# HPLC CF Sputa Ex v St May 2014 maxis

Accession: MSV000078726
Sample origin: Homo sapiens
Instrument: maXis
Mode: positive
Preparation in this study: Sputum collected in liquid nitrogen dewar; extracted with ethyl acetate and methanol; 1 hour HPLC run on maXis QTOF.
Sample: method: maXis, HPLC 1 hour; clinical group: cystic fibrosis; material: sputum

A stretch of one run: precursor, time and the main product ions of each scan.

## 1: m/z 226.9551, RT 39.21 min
225.138 (85), 224.176 (16), 224.148 (58), 216.121 (49), 213.060 (45), 212.129 (57), 211.123 (24), 210.219 (8), 210.119 (57), 207.043 (29), 196.088 (35), 194.105 (30), 186.999 (41), 186.165 (24), 181.223 (14), 178.986 (53), 178.880 (33), 177.129 (11), 177.001 (36), 174.990 (49), 172.993 (37), 161.112 (60), 159.830 (14), 158.964 (100), 145.088 (62), 138.043 (55), 137.103 (43), 128.079 (48), 123.119 (33), 123.083 (57), 119.086 (34), 116.014 (36), 115.052 (54), 65.003 (22), 48.908 (57)

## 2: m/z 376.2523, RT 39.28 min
374.240 (60), 374.199 (42), 372.254 (46), 357.235 (46), 330.201 (33), 319.179 (37), 317.226 (33), 317.173 (59), 316.229 (33), 315.235 (39), 309.174 (47), 303.169 (37), 277.150 (33), 271.096 (33), 264.112 (43), 224.244 (47), 223.141 (38), 223.096 (42), 205.077 (38), 201.081 (42), 183.139 (44), 179.064 (40), 175.003 (40), 169.093 (33), 167.062 (45), 164.108 (100), 163.099 (40), 162.087 (42), 159.046 (35), 155.104 (33), 154.083 (40), 153.085 (66), 149.046 (43), 141.087 (37), 136.111 (34), 135.120 (34)

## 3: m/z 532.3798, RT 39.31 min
530.456 (6), 530.329 (5), 529.457 (5), 529.406 (6), 475.304 (8), 474.302 (32), 474.157 (3), 473.300 (100), 472.706 (3), 471.279 (17), 462.290 (4), 429.275 (4), 235.137 (5), 226.953 (4), 186.016 (3), 158.963 (4), 146.983 (13)

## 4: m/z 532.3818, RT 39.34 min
532.380 (12), 530.465 (6), 529.466 (8), 529.450 (4), 529.445 (10), 529.375 (7), 513.369 (4), 495.323 (4), 475.312 (14), 474.305 (54), 473.299 (100), 471.331 (5), 471.284 (7), 463.363 (6), 462.259 (4), 461.346 (5), 451.231 (4), 402.264 (5), 401.271 (4), 386.654 (4), 334.176 (4), 331.209 (4), 319.206 (6), 298.923 (4), 294.166 (4), 293.174 (4), 290.140 (4), 268.134 (4), 261.134 (4), 251.133 (4), 209.085 (4), 193.083 (4), 192.159 (4), 173.140 (4), 159.001 (4), 146.982 (26)

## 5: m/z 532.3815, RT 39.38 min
532.378 (18), 530.460 (24), 530.359 (6), 529.436 (13), 529.351 (5), 475.306 (18), 474.405 (6), 474.309 (34), 473.423 (5), 473.368 (8), 473.302 (100), 472.995 (5), 471.385 (6), 471.342 (6), 471.290 (9), 445.283 (5), 429.268 (6), 413.128 (6), 367.319 (6), 333.155 (5), 323.083 (5), 320.236 (5), 319.240 (5), 293.143 (6), 275.163 (7), 267.227 (5), 262.165 (5), 226.951 (7), 209.076 (7), 163.112 (9), 163.079 (5), 159.071 (5), 158.967 (6), 146.981 (18), 137.109 (5), 125.097 (6)

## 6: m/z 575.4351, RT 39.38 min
575.427 (100), 573.420 (5), 572.492 (5), 512.304 (6), 511.314 (7), 510.296 (16), 508.268 (7), 507.270 (7), 487.321 (5), 473.445 (5), 464.306 (23), 463.304 (40), 462.220 (5), 451.262 (8), 450.243 (6), 449.242 (22), 444.205 (5), 352.185 (7), 351.177 (15), 333.211 (5), 321.212 (8), 309.867 (5), 262.148 (5), 237.114 (5), 210.087 (6), 193.082 (8), 177.169 (6), 167.983 (18), 158.967 (5), 151.035 (5), 135.120 (5), 134.031 (5), 123.086 (5), 123.046 (8), 123.002 (5), 93.053 (5)

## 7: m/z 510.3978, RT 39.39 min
510.392 (15), 508.337 (16), 508.277 (17), 507.331 (26), 507.270 (22), 494.405 (5), 475.307 (5), 453.261 (5), 452.256 (7), 451.260 (25), 450.243 (12), 449.241 (73), 446.295 (5), 402.140 (6), 399.174 (7), 367.317 (6), 347.219 (5), 337.200 (5), 250.189 (5), 239.124 (5), 195.105 (5), 193.081 (6), 185.989 (7), 184.074 (100), 182.980 (5), 179.034 (5), 173.116 (5), 167.980 (45), 166.065 (21), 157.017 (7), 142.949 (7), 141.165 (5), 128.157 (6), 125.001 (23), 121.071 (5), 120.907 (5)

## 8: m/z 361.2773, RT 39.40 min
361.276 (44), 359.210 (25), 343.248 (31), 343.199 (24), 310.164 (25), 305.214 (29), 305.134 (31), 303.180 (27), 289.225 (31), 289.151 (22), 288.262 (23), 283.063 (22), 279.106 (23), 268.294 (21), 267.178 (24), 266.252 (22), 255.170 (34), 243.135 (22), 238.144 (27), 226.959 (28), 219.004 (23), 217.955 (26), 217.034 (33), 194.116 (22), 191.119 (24), 185.125 (24), 180.992 (22), 179.959 (22), 178.989 (47), 167.110 (29), 166.073 (21), 159.069 (26), 158.963 (100), 154.963 (28), 145.103 (21), 115.048 (30)

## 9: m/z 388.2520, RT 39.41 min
385.296 (36), 333.208 (27), 333.164 (44), 331.269 (24), 328.227 (29), 319.215 (37), 319.187 (24), 318.065 (24), 317.181 (24), 313.380 (23), 283.180 (28), 276.123 (100), 273.136 (26), 265.115 (25), 263.211 (24), 234.129 (33), 194.114 (43), 192.080 (23), 177.998 (24), 177.116 (27), 176.105 (35), 167.109 (58), 166.089 (36), 165.104 (23), 161.132 (28), 149.099 (43), 148.111 (87), 147.018 (31), 141.062 (26), 139.118 (23), 134.095 (24), 133.123 (23), 123.121 (32), 123.097 (26), 119.066 (23), 116.044 (25)

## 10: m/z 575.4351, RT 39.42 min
573.479 (17), 573.463 (12), 573.399 (12), 572.405 (9), 572.397 (13), 571.510 (10), 571.474 (9), 515.470 (10), 512.304 (10), 511.306 (10), 510.291 (22), 508.266 (9), 507.274 (8), 467.247 (13), 465.313 (10), 464.305 (23), 463.381 (10), 463.308 (100), 451.269 (14), 449.241 (37), 447.280 (8), 367.283 (8), 359.188 (10), 351.174 (18), 322.260 (10), 321.243 (13), 298.819 (8), 286.296 (13), 253.214 (9), 245.120 (8), 237.115 (12), 226.952 (8), 205.142 (9), 198.977 (8), 196.071 (9), 167.981 (26)

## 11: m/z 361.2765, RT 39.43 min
361.271 (55), 359.298 (31), 359.215 (36), 358.401 (38), 345.177 (32), 343.192 (33), 341.221 (38), 319.222 (39), 305.170 (32), 305.087 (36), 302.166 (39), 299.187 (42), 277.189 (39), 256.270 (32), 233.156 (30), 231.106 (30), 223.121 (36), 221.116 (62), 217.122 (35), 215.073 (42), 205.125 (38), 203.102 (30), 188.988 (59), 180.984 (30), 179.143 (39), 178.992 (33), 173.098 (30), 161.132 (31), 160.975 (46), 158.965 (100), 156.089 (35), 153.045 (37), 143.086 (47), 140.076 (36), 136.127 (36), 132.999 (34)

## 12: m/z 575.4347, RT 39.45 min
575.427 (100), 573.515 (6), 573.478 (8), 573.404 (17), 572.465 (6), 571.369 (5), 517.318 (7), 510.298 (10), 508.279 (9), 507.300 (7), 507.262 (5), 486.405 (5), 473.371 (5), 467.254 (8), 465.303 (8), 464.309 (19), 463.306 (64), 462.211 (6), 451.258 (8), 450.250 (8), 449.236 (25), 427.292 (5), 389.260 (5), 351.176 (17), 348.176 (6), 333.171 (6), 309.209 (5), 308.999 (5), 305.149 (5), 251.092 (5), 233.112 (5), 223.093 (5), 193.090 (6), 185.986 (6), 184.078 (8), 167.979 (12)
